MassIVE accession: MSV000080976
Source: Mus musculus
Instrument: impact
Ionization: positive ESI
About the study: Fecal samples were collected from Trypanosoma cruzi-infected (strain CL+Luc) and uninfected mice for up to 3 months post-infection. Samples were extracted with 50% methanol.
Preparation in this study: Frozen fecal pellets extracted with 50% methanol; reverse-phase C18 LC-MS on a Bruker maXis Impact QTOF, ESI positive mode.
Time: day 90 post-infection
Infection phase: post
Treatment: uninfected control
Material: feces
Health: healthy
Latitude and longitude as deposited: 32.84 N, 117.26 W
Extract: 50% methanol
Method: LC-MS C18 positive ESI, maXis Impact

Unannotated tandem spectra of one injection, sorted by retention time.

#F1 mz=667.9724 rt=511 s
strong (>30%): 117.058 117.094 157.107 175.137 233.179 313.201 389.219 389.250 447.260 447.292 505.334 563.346 621.383 641.441 641.937 664.764 665.101 665.434 665.766
medium (5-30%): 99.086 108.089 115.080 157.125 175.101 186.126 331.212 564.343 622.383

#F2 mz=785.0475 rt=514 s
strong (>30%): 117.095 175.134 233.175 447.296 781.527
medium (5-30%): 87.049 99.085 103.043 115.079 131.073 157.109 157.122 158.077 186.127 215.149 291.218 313.199 389.250 391.195 449.237 505.336 565.319 623.360 681.406 739.443 781.022 782.033 782.520

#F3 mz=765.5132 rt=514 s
strong (>30%): 103.043 115.078 117.094 157.106 157.126 175.135 186.127 313.197 331.211 389.252 405.207 447.292 463.252 505.333 521.290 579.341 637.384 695.424 753.456 754.461
medium (5-30%): 81.036 87.048 165.085 215.147 233.176 291.218 347.172 696.426

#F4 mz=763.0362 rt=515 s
strong (>30%): 103.043 117.095 157.106 157.125 175.135 186.127 233.178 389.250 447.291 637.369 753.457 759.506
medium (5-30%): 99.082 115.077 137.111 163.098 249.135 291.217 313.204 371.236 405.208 463.250 505.333 521.290 579.339 695.419 754.467 760.007

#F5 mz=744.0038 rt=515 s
strong (>30%): 103.042 117.094 157.106 157.124 175.136 186.126 233.176 331.209 361.183 389.250 419.225 447.291 477.263 505.336 535.309 593.348 651.393 709.437
medium (5-30%): 87.046 99.084 205.110 215.149 244.166 313.200 371.241 563.377 621.415 710.443

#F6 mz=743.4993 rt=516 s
strong (>30%): 99.085 103.043 117.094 157.107 175.136 186.126 233.177 313.204 389.253 419.225 447.295 477.265 505.335 535.310 563.374 593.350 651.393 709.434
medium (5-30%): 81.034 87.046 147.067 157.125 244.169 331.210 361.185 390.257 429.281 621.417

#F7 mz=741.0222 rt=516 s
strong (>30%): 99.085 117.095 157.125 175.136 186.125 233.176 389.251 447.292 535.307 593.352 651.395 709.437 737.495
medium (5-30%): 87.049 103.042 108.090 115.078 147.068 157.107 205.108 291.220 313.200 331.212 361.186 371.244 419.230 477.271 505.331

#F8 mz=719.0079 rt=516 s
strong (>30%): 103.043 117.095 175.136 233.177 389.251 549.326
medium (5-30%): 87.050 99.084 108.089 115.078 137.110 157.107 157.125 161.084 179.103 186.128 313.199 331.211 371.242 375.200 433.241 447.294 491.282 505.334 550.324 607.371 608.372 665.407

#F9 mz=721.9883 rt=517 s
strong (>30%): 103.043 117.094 157.108 175.135 186.128 233.178 313.202 331.211 375.201 389.252 433.239 447.294 491.283 505.336 549.325 607.366 665.408
medium (5-30%): 87.048 99.084 115.078 133.091 157.124 161.084 215.147 429.282 563.380 679.458 692.473

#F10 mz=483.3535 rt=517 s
strong (>30%): 481.364
medium (5-30%): 190.088 481.267

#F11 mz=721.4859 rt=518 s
strong (>30%): 103.043 115.080 117.095 157.106 157.126 175.136 186.128 233.178 331.207 375.196 389.254 433.240 447.292 491.281 549.325 563.379 607.368 665.407 666.414
medium (5-30%): 99.085 161.084 179.101 215.150 255.157 313.199 448.299 505.336 692.471

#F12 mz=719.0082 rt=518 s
strong (>30%): 103.042 115.080 117.094 157.107 157.126 175.136 233.176 389.254 433.240 491.283 665.408
medium (5-30%): 99.084 161.083 179.101 186.127 306.281 313.198 331.212 371.243 375.202 434.241 447.290 505.337 549.327 563.373 607.359 692.969 715.487

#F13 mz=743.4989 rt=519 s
strong (>30%): 99.085 115.080 117.094 131.073 147.068 157.104 157.126 172.092 175.136 186.129 233.175 389.252 390.252 419.226 447.290 505.332 535.311 563.376 593.350 651.387 709.431
medium (5-30%): 87.048 103.042 205.110 303.149 313.203 331.208 652.399

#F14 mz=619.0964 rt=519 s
strong (>30%): 117.094 133.091 175.133 313.200 389.250 447.296 563.372 597.345
medium (5-30%): 87.049 89.064 108.090 144.081 157.122 166.093 177.119 233.179 331.209 369.349 390.256 426.260 448.297 481.258 503.317 505.336 539.301 540.003 598.355 617.448

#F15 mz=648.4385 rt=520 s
strong (>30%): 117.095 175.134 447.297 612.416 612.920 613.418 645.467
medium (5-30%): 115.080 131.074 133.090 157.126 186.130 215.148 219.164 313.199 331.209 345.193 389.250 403.224 461.269 505.336 519.313 563.372 621.421 645.082 645.419 645.743 646.475

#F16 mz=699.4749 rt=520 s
strong (>30%): 99.083 117.058 117.094 133.090 157.106 157.126 175.135 186.127 233.179 313.200 331.210 389.216 389.252 447.259 447.294 505.310 563.350 621.384 670.956 679.429
medium (5-30%): 87.047 115.079 255.158 506.304 622.392 670.460 671.456 697.414

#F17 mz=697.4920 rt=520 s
strong (>30%): 117.094 175.136 186.125 233.179 389.251 447.263 505.299 563.341 679.421
medium (5-30%): 89.062 99.084 115.079 117.059 133.089 157.124 175.098 177.116 313.202 331.169 371.244 389.227 390.222 429.277 448.274 505.336 621.379 670.462 670.958

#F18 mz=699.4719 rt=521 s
strong (>30%): 117.095 157.107 157.124 175.136 389.219 389.252 447.285 505.294 563.342 670.458
medium (5-30%): 81.036 89.065 99.084 115.078 117.058 133.090 186.129 233.177 313.199 331.177 331.210 371.239 505.332 621.385 670.961 671.455 679.423 697.414

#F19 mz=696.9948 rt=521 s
strong (>30%): 99.084 117.059 117.094 157.126 175.135 233.178 389.250 447.290 505.304 563.350 621.382 679.427
medium (5-30%): 87.048 108.091 115.079 118.098 133.090 175.099 177.117 186.126 291.220 313.199 331.210 447.261 564.342 622.385 670.457 670.956

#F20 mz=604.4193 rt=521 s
strong (>30%): 99.085 115.079 117.094 133.090 175.135 177.116 233.180 313.200 369.359 371.240 389.253 437.241 447.291 495.274 505.337 553.319 563.387
medium (5-30%): 89.063 144.079 157.106 157.126 186.128 331.211 375.223 390.256 433.261 491.302 601.052

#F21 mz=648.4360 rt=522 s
strong (>30%): 612.417 648.428
medium (5-30%): 117.095 131.075 175.137 447.289 461.275 612.917 613.423 645.079 645.414 645.470 645.748 646.075
weak (<5%): 81.036 115.079 157.126 186.126 233.178 255.157 313.201 389.248 419.242 505.335 563.378 613.920 644.748 646.428

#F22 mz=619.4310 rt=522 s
strong (>30%): 89.065 99.083 115.080 117.094 133.089 157.124 175.136 177.114 233.178 291.218 331.212 371.241 389.250 447.287 505.336 539.301 540.008 563.377 597.349 616.072 617.451
medium (5-30%): 81.037 108.091 255.158 336.071 513.314 615.733 616.421

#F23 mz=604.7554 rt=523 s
strong (>30%): 89.066 99.085 115.081 117.094 133.090 157.130 175.136 176.138 177.115 197.119 313.202 331.211 332.213 346.201 389.250 429.282 433.265 437.234 447.291 462.276 491.304 495.280 505.336 520.315 549.344 553.322 563.377 601.415

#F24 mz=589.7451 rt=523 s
strong (>30%): 89.063 99.085 117.094 133.088 157.126 175.137 233.178 255.160 313.203 331.213 371.239 382.725 389.253 393.208 411.247 429.282 447.290 451.257 469.792 505.337 509.292 527.326 556.865 563.377 567.337 586.364 587.548
medium (5-30%): 503.319

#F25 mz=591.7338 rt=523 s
strong (>30%): 117.095 175.136 233.176 382.229 389.254 447.294 505.334 563.384 567.338
medium (5-30%): 99.083 133.088 186.127 313.206 331.208 371.241 393.208 411.245 448.293 451.248 469.293 469.796 506.327 509.297 527.332 556.355 568.336 589.387 589.683

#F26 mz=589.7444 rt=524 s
strong (>30%): 117.094 133.091 157.123 175.136 177.113 188.104 233.177 331.207 371.236 382.215 389.244 393.212 447.295 498.313 498.809 505.335 506.336 563.374 567.334 587.540
medium (5-30%): 144.078 313.205 440.275 445.277 451.241 527.823 586.383 586.711

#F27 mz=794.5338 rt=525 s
strong (>30%): 115.079 117.094 157.106 157.126 175.135 186.127 233.179 389.254 405.208 447.292 463.249 505.337 695.417 753.457
medium (5-30%): 99.085 103.043 215.146 291.216 313.202 331.210 347.168 521.294 563.375 579.333 637.380 696.420 754.463 791.836

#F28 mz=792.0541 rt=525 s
strong (>30%): 103.042 117.095 157.107 175.136 233.177 447.294 695.427 753.457
medium (5-30%): 87.048 99.085 108.089 115.078 176.138 186.127 313.201 331.209 347.166 389.253 405.209 448.298 463.256 505.331 521.294 563.379 579.338 637.373 754.459 788.533

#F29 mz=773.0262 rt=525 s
strong (>30%): 117.094 157.107 175.137 186.126 233.178 389.251 419.227 447.295 505.336 535.308 651.390 709.433 767.483
medium (5-30%): 87.048 99.085 103.043 147.069 205.108 215.147 313.200 331.208 361.184 477.264 563.385 593.349 594.360 710.440 768.481

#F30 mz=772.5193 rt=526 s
strong (>30%): 99.084 117.095 157.108 157.125 175.135 186.127 233.176 361.185 389.249 447.296 505.335 535.307 593.351 651.394 709.434 767.471
medium (5-30%): 103.043 115.078 147.070 205.108 215.147 313.203 331.210 419.225 477.265 563.376 710.440 768.489

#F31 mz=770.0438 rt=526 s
strong (>30%): 99.084 115.079 117.094 175.135 233.176
medium (5-30%): 87.049 103.042 108.090 157.105 157.126 186.128 205.110 215.151 291.219 313.199 331.212 361.184 389.251 419.223 447.294 477.268 505.333 535.309 593.349 651.391 709.432 710.437 767.474

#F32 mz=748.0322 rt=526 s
strong (>30%): 99.083 117.094 175.136 186.126 233.176 447.293
medium (5-30%): 81.036 103.042 108.089 115.080 137.110 157.106 157.125 161.084 371.241 375.205 389.252 433.241 491.283 505.335 549.330 563.390 607.367 665.411 723.444 744.489 745.186 745.508

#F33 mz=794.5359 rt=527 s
strong (>30%): 99.083 115.078 117.094 157.124 175.136 233.179 389.248 447.293 505.334 579.333 637.380 695.419 753.458
medium (5-30%): 87.047 103.042 133.090 157.108 186.129 313.198 331.210 347.166 405.210 448.297 463.252 521.287 580.344 638.384 696.426

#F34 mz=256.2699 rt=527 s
strong (>30%): 69.076 70.071 81.074 84.084 224.238 238.255
medium (5-30%): 112.118

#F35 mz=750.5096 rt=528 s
strong (>30%): 99.084 117.094 157.107 175.135 186.127 233.176 375.199 389.253 433.241 447.292 491.281 505.334 607.365 665.408 723.451 747.485 747.821 748.159 748.483
medium (5-30%): 103.042 161.084 179.100 215.147 313.202 331.207 549.324 621.421 748.823

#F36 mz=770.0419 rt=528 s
strong (>30%): 99.085 103.042 115.079 117.095 157.124 175.136 233.177 419.232 651.393 709.440 766.020 766.520
medium (5-30%): 87.047 131.072 157.107 186.126 291.219 313.201 389.249 447.295 477.271 535.307 536.316 563.380 593.349 767.024 767.469 768.477

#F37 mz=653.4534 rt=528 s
strong (>30%): 99.085 117.094 133.089 175.135 177.115 233.178 313.202 389.255 447.292 505.337 583.320 650.424
medium (5-30%): 89.065 144.079 157.124 331.211 371.244 477.289 491.311 503.309 525.288 563.369 564.360 564.853 595.734 641.377 642.377 651.425

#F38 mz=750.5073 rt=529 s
strong (>30%): 99.085 103.044 117.095 157.105 157.124 175.137 186.126 233.178 375.199 389.251 447.294 505.334 549.328 607.367 665.411 723.449 747.486 747.818 748.157
medium (5-30%): 179.102 313.202 331.212 433.239 491.284 666.412 721.995 724.457 748.488

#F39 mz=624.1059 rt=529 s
strong (>30%): 622.029
medium (5-30%): 87.049 89.065 99.083 108.090 115.079 117.094 133.089 157.125 166.093 175.135 177.116 313.201 331.211 371.241 389.251 433.271 447.295 451.217 495.279 505.335 540.003 549.355 553.316 565.362 595.364 621.062 621.410

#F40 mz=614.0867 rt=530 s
strong (>30%): 610.733 611.067 611.400 611.738
medium (5-30%): 87.049 99.082 115.079 117.094 133.090 175.136 177.116 186.127 233.176 331.209 371.241 389.252 418.242 447.292 465.231 505.297 505.337 563.341 563.375 564.370 581.305 612.066 612.412
weak (<5%): 534.316

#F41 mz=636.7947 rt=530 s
strong (>30%): 87.048 89.064 115.079 117.094 133.088 175.137 177.117 184.893 233.175 313.201 331.211 371.239 375.234 389.249 447.293 455.271 481.255 491.326 505.339 513.313 539.300 563.374 597.344 600.375 621.420 634.721
medium (5-30%): 186.130 448.300

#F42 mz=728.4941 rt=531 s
strong (>30%): 117.057 117.094 133.089 157.112 157.123 175.136 186.126 233.176 389.215 389.250 447.260 447.293 505.298 505.335 563.345 563.381 621.384 679.428 699.485
medium (5-30%): 87.048 99.083 115.078 175.101 177.118 313.201 331.174 331.214 564.346

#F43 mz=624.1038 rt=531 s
strong (>30%): 117.095 175.137 447.293 505.332 622.031
medium (5-30%): 87.048 89.065 99.083 115.080 133.090 144.080 157.124 166.094 177.113 233.177 255.158 313.200 389.254 433.260 437.236 448.298 462.281 495.289 506.336 540.005 563.384 611.361 621.414

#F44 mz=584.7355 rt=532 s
strong (>30%): 117.095 299.142 313.202 377.178 389.252 447.290 581.718 582.053 582.372 582.870
medium (5-30%): 87.049 115.079 157.128 233.176 300.145 319.137 331.211 371.239 429.290 461.276 493.266 505.330 519.329 551.299 559.373 563.384 566.701 581.379

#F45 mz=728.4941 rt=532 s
strong (>30%): 99.085 117.058 117.094 157.126 175.135 186.125 215.147 233.178 389.216 389.255 447.257 447.291 505.301 563.340 563.378 621.383 679.430
medium (5-30%): 87.048 157.106 175.098 313.200 331.212 371.242 448.262 622.389 680.426 699.479 699.983

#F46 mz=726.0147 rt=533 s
strong (>30%): 117.095 175.136 186.128 233.176 389.253 447.293 505.301 621.381
medium (5-30%): 99.086 115.079 117.059 157.104 157.126 215.146 291.217 313.202 331.175 331.216 389.218 390.219 447.260 505.330 506.306 563.340 621.413 679.424 699.480 699.980

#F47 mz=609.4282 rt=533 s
strong (>30%): 87.049 115.078 117.095 133.090 157.126 175.137 177.114 233.179 313.199 331.213 389.252 393.210 411.249 447.294 451.252 505.334 527.332 563.380 567.337
medium (5-30%): 89.064 99.084 255.154 382.226 429.289 440.269 491.325 556.351 606.052

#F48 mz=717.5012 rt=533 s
strong (>30%): 87.048 99.085 117.059 117.094 133.089 157.126 175.135 177.116 233.179 389.217 447.260 505.302 563.343 621.381 679.430 715.450
medium (5-30%): 108.090 115.079 157.110 175.098 186.110 331.201 389.253 448.259 564.350 681.448 714.483 714.982

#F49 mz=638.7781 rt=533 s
strong (>30%): 87.049 115.078 117.094 133.090 175.136 233.176 389.252 447.293 505.336 539.306 563.375 597.345 635.073 635.411 635.745
medium (5-30%): 89.065 99.086 144.080 159.139 166.092 186.127 313.204 331.214 371.246 585.403 605.399 630.401 636.095

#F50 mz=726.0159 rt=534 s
strong (>30%): 117.059 117.094 157.106 157.126 175.136 233.178 389.249 447.261 447.293 621.381 679.422
medium (5-30%): 81.036 87.049 99.086 108.089 115.080 175.099 186.126 313.199 331.211 389.218 505.302 563.346 564.341 699.472 699.978 722.489 722.998

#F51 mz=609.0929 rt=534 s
strong (>30%): 89.064 117.095 133.089 144.081 175.135 233.177 313.200 331.214 389.247 393.208 447.294 451.255 505.341 509.293 563.375
medium (5-30%): 87.051 99.086 115.079 157.125 166.093 177.116 390.255 411.250 440.266 448.298 469.286 503.316 567.341
